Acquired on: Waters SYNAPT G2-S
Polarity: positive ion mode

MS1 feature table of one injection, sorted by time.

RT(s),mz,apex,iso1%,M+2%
552,286.309,2.7e2,-,-
552,377.214,2.3e2,-,-
556,313.212,2.0e3,-,-
556,305.243,1.1e3,-,-
556,399.270,6.5e2,-,-
556,229.155,4.2e2,-,-
556,358.363,3.8e2,-,-
556,398.238,3.7e2,-,-
559,473.340,3.1e3,-,-
559,151.097,9.4e2,-,-
559,374.301,8.3e2,-,-
559,133.086,7.1e2,-,-
559,517.367,6.9e2,-,-
559,233.077,5.1e2,-,-
559,258.822,4.0e2,-,-
559,489.190,3.7e2,-,-
559,134.071,3.4e2,-,-
559,152.061,2.6e2,-,-
564,427.244,1.4e3,-,-
564,187.125,1.2e3,-,-
564,622.468,6.5e2,-,-
564,220.111,6.4e2,-,-
564,167.085,6.2e2,-,-
564,623.471,5.5e2,-,-
564,242.846,4.4e2,-,-
564,421.146,4.3e2,-,-
564,664.511,4.2e2,-,-
564,281.075,4.1e2,-,-
564,158.153,2.3e2,-,-
564,405.258,2.3e2,-,-
564,180.904,2.1e2,-,-
568,445.167,1.1e3,-,-
568,144.102,8.0e2,-,-
568,373.231,7.1e2,-,-
568,319.259,6.0e2,-,-
568,176.040,5.0e2,-,-
568,195.122,4.6e2,-,-
568,457.273,4.0e2,-,-
568,141.066,3.7e2,-,-
568,325.234,3.7e2,-,-
